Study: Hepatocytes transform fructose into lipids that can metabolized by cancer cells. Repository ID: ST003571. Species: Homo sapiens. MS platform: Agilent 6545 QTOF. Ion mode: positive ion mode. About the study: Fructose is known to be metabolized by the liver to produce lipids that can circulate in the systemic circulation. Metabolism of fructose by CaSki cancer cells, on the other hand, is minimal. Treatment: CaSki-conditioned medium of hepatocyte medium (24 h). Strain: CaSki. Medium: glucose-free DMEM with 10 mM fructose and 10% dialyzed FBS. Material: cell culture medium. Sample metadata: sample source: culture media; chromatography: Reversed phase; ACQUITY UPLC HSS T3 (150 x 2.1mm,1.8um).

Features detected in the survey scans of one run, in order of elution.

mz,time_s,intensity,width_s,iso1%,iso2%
434.8,297,2.7e2,3,-,-
908.6,298,5.8e2,13,53,-
425.4,298,4.0e2,7,-,-
672.4,298,3.5e2,3,-,-
1342.7,299,4.3e2,13,-,-
814.8,299,3.4e2,12,-,-
556.4,299,2.8e2,6,-,-
892.5,300,4.4e2,45,-,-
515.4,300,4.0e2,3,-,-
566.8,300,3.2e2,5,-,-
786.8,300,2.7e2,6,-,-
990.7,301,3.9e2,33,-,-
281.3,301,3.3e2,4,-,-
610.8,301,3.7e2,11,-,-
284.3,302,4.5e2,9,-,-
214.9,302,4.0e2,50,-,-
865.5,304,3.6e2,7,-,-
672.4,305,3.8e2,4,-,-
1518.6,305,2.4e2,4,-,-
501.4,306,4.8e2,32,-,-
286.3,306,4.7e2,12,-,-
528.4,306,3.4e2,4,-,-
414.3,307,4.6e2,7,-,-
515.4,307,3.3e2,14,-,-
610.8,309,3.5e2,8,-,-
440.4,309,3.2e2,3,-,-
786.8,310,2.5e2,5,-,-
1342.7,311,3.0e2,7,-,-
257.3,311,4.4e2,9,-,-
195.1,311,3.6e2,4,-,-
572.4,311,3.5e2,8,-,-
434.8,311,2.8e2,6,-,-
820.5,312,4.8e2,17,-,-
484.4,312,3.3e2,20,-,-
616.5,312,3.0e2,3,-,-
702.5,313,4.1e2,24,-,-
502.4,314,3.0e2,5,-,-
776.5,315,4.0e2,19,-,-
484.4,317,3.8e2,11,-,-
299.3,318,3.3e2,7,-,-
616.5,318,3.5e2,4,-,-
434.8,319,3.7e2,4,-,-
644.5,319,3.7e2,11,-,-
572.4,319,2.8e2,3,-,-
600.5,320,4.7e2,10,-,-
588.8,321,3.7e2,13,-,-
462.8,321,3.1e2,5,-,-
1276.7,322,3.3e2,4,-,-
1342.7,322,3.5e2,10,-,-
440.4,323,2.5e2,7,-,-
214.9,324,3.2e2,15,-,-
556.4,326,5.3e2,12,-,-
615.5,326,4.0e2,19,-,-
257.3,326,3.2e2,3,-,-
528.4,328,4.1e2,18,-,-
515.4,332,4.4e2,33,-,-
572.4,332,3.0e2,11,-,-
571.5,333,4.7e2,30,-,-
908.6,333,4.0e2,7,-,-
543.3,333,3.3e2,10,-,-
434.8,334,3.5e2,9,-,-
936.6,335,3.9e2,10,-,-
902.8,335,3.6e2,19,-,-
1342.7,336,3.3e2,20,-,-
462.8,336,3.1e2,16,-,-
501.4,336,3.6e2,6,-,-
588.8,336,3.3e2,5,-,-
600.5,336,3.0e2,5,-,-
1496.6,336,2.4e2,4,-,-
716.4,337,4.3e2,44,-,-
299.3,337,3.5e2,3,-,-
1166.7,337,3.6e2,69,-,-
764.8,337,2.6e2,3,-,-
672.4,338,3.5e2,9,-,-
660.5,339,2.8e2,6,-,-
760.5,340,5.1e2,212,-,-
902.8,340,3.4e2,5,-,-
616.5,341,3.4e2,9,-,-
484.4,342,3.3e2,7,-,-
214.9,342,3.9e2,6,-,-
572.4,343,3.7e2,17,-,-
424.4,346,4.7e2,11,-,-
483.4,346,4.3e2,23,-,-
441.4,346,3.4e2,4,-,-
376.3,346,2.9e2,4,-,-
527.4,347,4.1e2,25,-,-
236.9,347,3.0e2,4,-,-
512.4,348,4.8e2,7,-,-
257.3,348,2.8e2,8,-,-
286.3,349,4.6e2,7,-,-
439.4,349,3.6e2,4,-,-
390.9,349,4.0e2,36,-,-
293.3,350,6.1e2,10,-,-
902.8,350,3.7e2,8,-,-
299.3,350,3.5e2,4,-,-
716.4,350,4.6e2,111,-,-
908.6,350,3.1e2,7,-,-
936.6,350,2.3e2,2,-,-
214.9,351,3.9e2,15,-,-
528.4,351,3.7e2,26,-,-
672.4,351,3.7e2,9,-,-
864.5,352,2.8e2,5,-,-
543.3,352,3.4e2,3,-,-
439.4,353,3.4e2,11,-,-
660.5,353,3.3e2,4,-,-
314.3,353,3.1e2,8,-,-
462.8,354,3.4e2,12,-,-
820.5,354,2.9e2,6,-,-
610.8,356,4.1e2,11,-,-
614.5,356,3.1e2,5,-,-
484.4,357,4.5e2,20,-,-
515.4,357,4.9e2,6,-,-
468.4,358,5.5e2,8,-,-
1012.7,358,3.2e2,4,-,-
501.4,359,3.8e2,11,-,-
421.4,359,3.4e2,6,-,-
786.8,359,3.3e2,9,-,-
338.4,360,4.4e2,10,-,-
952.6,360,2.4e2,3,-,-
804.5,361,5.6e2,392,-,-
515.4,361,3.5e2,4,-,-
333.3,361,3.7e2,4,-,-
572.4,362,3.7e2,5,-,-
321.2,364,3.9e2,6,-,-
820.5,364,3.1e2,5,-,-
570.5,364,3.0e2,9,-,-
329.4,364,3.5e2,7,-,-
424.4,365,5.3e2,9,-,-
462.8,365,3.1e2,7,-,-
902.8,367,2.9e2,5,-,-
616.5,367,3.6e2,26,-,-
440.4,367,3.4e2,7,-,-
515.4,369,3.6e2,5,-,-
864.5,369,3.4e2,4,-,-
257.3,369,3.4e2,5,-,-
281.3,369,3.0e2,3,-,-
214.9,370,3.8e2,8,-,-
610.8,370,3.1e2,7,-,-
702.5,371,2.9e2,8,-,-
380.3,371,4.2e2,7,-,-
442.4,371,3.8e2,6,-,-
836.8,372,3.0e2,4,-,-
1298.7,372,4.4e2,49,-,-
377.3,373,5.2e2,31,-,-
672.4,373,3.2e2,8,-,-
398.4,373,3.9e2,7,-,-
588.8,373,3.8e2,36,-,-
455.5,374,5.7e2,8,-,-
936.6,375,2.5e2,3,-,-
952.6,376,2.9e2,3,-,-
319.3,377,4.5e2,6,-,-
482.4,377,3.7e2,11,-,-
434.8,377,3.8e2,31,-,-
438.4,377,3.2e2,3,-,-
658.5,379,5.0e2,12,-,-
952.6,380,2.7e2,3,-,-
515.4,381,3.6e2,10,-,-
936.6,381,2.9e2,4,-,-
506.2,381,4.0e2,7,-,-
390.9,381,3.7e2,21,-,-
438.4,381,3.3e2,11,-,-
489.2,382,6.3e2,8,-,-
820.5,382,3.0e2,5,-,-
430.4,383,4.0e2,5,-,-
321.2,383,4.1e2,4,-,-
511.2,383,4.1e2,4,-,-
591.3,384,5.5e2,6,-,-
257.3,384,3.3e2,6,-,-
996.6,384,2.8e2,6,-,-
484.4,385,3.4e2,31,-,-
1342.7,386,2.9e2,7,-,-
820.5,386,3.5e2,5,-,-
616.5,387,3.6e2,11,-,-
214.9,388,4.0e2,16,-,-
374.3,389,5.0e2,11,-,-
588.8,389,3.2e2,5,-,-
573.4,389,2.9e2,6,-,-
353.3,389,5.0e2,9,-,-
335.3,389,4.6e2,8,-,-
440.4,389,4.3e2,8,-,-
660.6,389,3.0e2,6,-,-
634.5,390,3.1e2,4,-,-
571.5,390,2.8e2,10,-,-
632.8,390,2.4e2,4,-,-
453.4,391,5.8e2,7,-,-
572.4,391,3.7e2,17,-,-
237.0,392,4.1e2,9,-,-
501.4,392,3.1e2,16,-,-
864.5,393,4.1e2,39,-,-
527.4,393,3.5e2,13,-,-
486.3,393,5.3e2,6,-,-
1342.7,393,3.2e2,3,-,-
1012.7,393,2.3e2,4,-,-
820.5,394,3.8e2,20,-,-
257.3,395,4.2e2,9,-,-
382.4,395,3.2e2,6,-,-
660.5,397,2.6e2,3,-,-
590.4,399,3.1e2,4,-,-
908.6,400,4.3e2,83,-,-
281.3,400,3.0e2,9,-,-
528.4,401,4.0e2,38,-,-
892.5,401,4.1e2,152,-,-
434.8,401,4.0e2,5,-,-
515.4,401,3.1e2,6,-,-
1298.7,402,3.2e2,10,-,-
588.8,402,4.0e2,30,-,-
214.9,402,3.0e2,4,-,-
700.4,403,3.7e2,2,-,-
293.3,404,5.3e2,10,-,-
425.2,404,2.8e2,5,-,-
1342.7,405,3.3e2,5,-,-
483.4,405,3.2e2,7,-,-
573.9,405,2.7e2,3,-,-
632.8,406,2.8e2,6,-,-
1188.7,407,2.5e2,4,-,-
572.4,408,3.8e2,18,-,-
257.3,408,3.2e2,8,-,-
321.2,408,4.6e2,7,-,-
390.9,409,3.4e2,18,-,-
434.8,409,3.1e2,7,-,-
512.3,410,4.5e2,6,-,-
425.2,410,3.3e2,4,-,-
1012.7,411,3.0e2,13,-,-
498.3,411,5.9e2,9,-,-
616.5,411,3.5e2,3,-,-
836.8,412,4.2e2,24,-,-
264.9,413,3.8e2,14,-,-
786.8,413,3.4e2,8,-,-
1298.7,415,2.8e2,14,-,-
214.9,416,5.1e2,32,-,-
1166.7,416,4.3e2,106,-,-
1012.7,416,3.2e2,7,-,-
543.3,416,3.0e2,4,-,-
440.4,417,2.8e2,4,-,-
820.5,417,3.7e2,17,-,-
1342.7,417,3.2e2,7,-,-
236.9,417,2.8e2,5,-,-
610.8,418,3.8e2,40,-,-
515.4,419,3.0e2,8,-,-
257.3,420,3.4e2,9,-,-
394.4,421,3.3e2,8,-,-
1188.7,421,3.2e2,3,-,-
411.2,422,4.1e2,6,-,-
434.8,422,3.2e2,8,-,-
498.3,423,4.8e2,4,-,-
390.9,423,3.7e2,23,-,-
284.3,425,3.1e2,5,-,-
572.4,426,4.0e2,11,-,-
836.8,427,3.0e2,3,-,-
660.6,428,3.0e2,9,-,-
952.6,428,2.6e2,6,-,-
528.4,429,4.3e2,23,-,-
1342.7,429,2.9e2,10,-,-
1012.7,431,3.4e2,7,-,-
528.9,431,3.3e2,10,-,-
672.4,431,3.0e2,7,-,-
484.4,433,3.7e2,9,-,-
264.9,433,4.4e2,18,-,-
776.5,433,3.2e2,7,-,-
1012.7,434,4.2e2,8,-,-
372.4,434,4.1e2,12,-,-
632.8,434,3.1e2,11,-,-
616.5,435,3.7e2,4,-,-
952.6,436,2.9e2,9,-,-
1342.7,438,2.7e2,4,-,-
588.8,440,3.6e2,13,-,-
484.4,440,3.6e2,7,-,-
390.3,441,3.7e2,7,-,-
473.4,441,3.1e2,8,-,-
1320.7,441,3.8e2,28,-,-
565.4,442,3.0e2,2,-,-
864.5,443,5.0e2,38,-,-
640.3,444,3.5e2,4,-,-
711.4,445,3.7e2,6,-,-
214.9,445,3.7e2,22,-,-
696.4,446,4.3e2,6,-,-
257.2,446,3.9e2,7,-,-
874.5,446,2.8e2,4,-,-
697.3,446,4.8e2,7,-,-
835.3,446,3.0e2,4,-,-
564.6,447,3.3e2,6,-,-
908.6,448,3.0e2,14,-,-
338.3,448,2.9e2,4,-,-
528.9,449,3.7e2,9,-,-
672.4,449,4.1e2,19,-,-
528.4,449,3.7e2,22,-,-
820.5,449,3.2e2,10,-,-
390.9,450,3.2e2,8,-,-
808.8,451,3.0e2,3,-,-
588.8,451,3.2e2,8,-,-
1012.7,451,3.2e2,2,-,-
1320.7,451,3.1e2,9,-,-
1100.8,451,2.8e2,6,-,-
628.5,452,3.4e2,5,-,-
543.3,452,2.6e2,5,-,-
1034.7,452,2.3e2,3,-,-
776.5,452,2.2e2,3,-,-
420.3,453,3.5e2,3,-,-
610.8,453,3.5e2,13,-,-
1188.7,453,2.5e2,7,-,-
584.5,453,3.7e2,17,-,-
434.8,454,4.1e2,29,-,-
836.8,456,4.2e2,12,-,-
484.4,456,3.8e2,10,-,-
456.8,456,3.0e2,3,-,-
616.5,457,3.7e2,10,-,-
572.4,457,3.8e2,38,-,-
660.5,457,3.7e2,13,-,-
672.4,457,2.9e2,5,-,-
236.9,458,3.5e2,9,-,-
660.7,459,3.1e2,11,-,-
528.9,459,2.8e2,7,-,-
716.4,460,5.3e2,56,-,-
537.5,460,2.6e2,4,-,-
1320.7,460,3.6e2,8,-,-
441.4,461,5.1e2,12,-,-
281.3,461,3.1e2,11,-,-
354.3,462,5.5e2,7,-,-
632.8,463,3.1e2,4,-,-
1012.7,463,3.4e2,16,-,-
595.4,464,2.9e2,5,-,-
1100.8,465,3.2e2,5,-,-
678.5,465,3.3e2,4,-,-
588.8,466,3.4e2,13,-,-
456.8,466,3.1e2,10,-,-
440.4,466,3.0e2,13,-,-
616.5,466,3.3e2,16,-,-
672.4,466,3.2e2,13,-,-
528.9,466,3.0e2,5,-,-
864.5,468,3.1e2,5,-,-
257.3,469,4.3e2,7,-,-
836.8,469,3.5e2,6,-,-
632.8,469,3.6e2,4,-,-
908.6,469,3.0e2,8,-,-
496.4,470,4.9e2,18,-,-
540.4,470,4.3e2,16,-,-
610.8,471,3.7e2,7,-,-
285.2,473,4.7e2,5,-,-
528.4,473,3.4e2,8,-,-
908.6,473,3.2e2,2,-,-
390.9,474,2.5e2,5,-,-
214.9,475,3.8e2,12,-,-
412.9,478,5.3e2,216,-,-
1320.7,478,3.1e2,8,-,-
632.8,478,3.0e2,16,-,-
584.5,479,2.7e2,3,-,-
214.9,479,3.6e2,14,-,-
236.9,479,2.9e2,4,-,-
1188.7,480,2.9e2,4,-,-
616.5,481,3.6e2,6,-,-
588.8,481,3.2e2,7,-,-
936.6,481,3.2e2,3,-,-
528.9,482,3.8e2,6,-,-
1100.8,482,2.3e2,6,-,-
660.8,482,3.6e2,6,-,-
820.5,483,3.2e2,5,-,-
484.4,483,4.2e2,21,-,-
456.8,483,2.8e2,11,-,-
228.2,484,3.9e2,6,-,-
281.3,484,3.0e2,5,-,-
212.2,484,4.1e2,6,-,-
528.4,484,4.0e2,42,-,-
1012.7,485,3.5e2,22,-,-
398.4,485,4.5e2,5,-,-
377.3,486,4.1e2,6,-,-
236.9,487,3.6e2,6,-,-
452.4,487,4.4e2,16,-,-
265.3,487,3.7e2,5,-,-
892.5,489,3.8e2,12,-,-
281.3,489,3.3e2,6,-,-
952.6,490,3.4e2,3,-,-
908.6,490,2.9e2,4,-,-
936.6,491,2.9e2,4,-,-
660.8,491,3.6e2,10,-,-
412.9,492,5.0e2,71,-,-
564.6,492,3.0e2,16,-,-
390.9,494,2.7e2,3,-,-
672.4,494,3.5e2,8,-,-
298.3,495,6.1e2,17,-,-
442.4,495,3.9e2,6,-,-
496.4,495,3.1e2,5,-,-
588.8,499,3.2e2,4,-,-
1188.7,500,2.7e2,3,-,-
632.8,500,3.5e2,21,-,-
660.7,501,3.7e2,4,-,-
572.4,502,4.0e2,15,-,-
660.7,502,3.1e2,4,-,-
1166.7,502,3.1e2,2,-,-
616.5,502,2.8e2,6,-,-
452.4,505,2.9e2,6,-,-
892.5,506,3.2e2,9,-,-
265.3,506,2.5e2,4,-,-
484.4,507,3.4e2,6,-,-
257.3,508,5.2e2,33,-,-
689.5,508,3.8e2,4,-,-
236.9,509,4.0e2,4,-,-
908.6,510,2.9e2,4,-,-
892.5,511,3.9e2,15,-,-
660.7,511,3.8e2,8,-,-
820.5,512,2.6e2,6,-,-
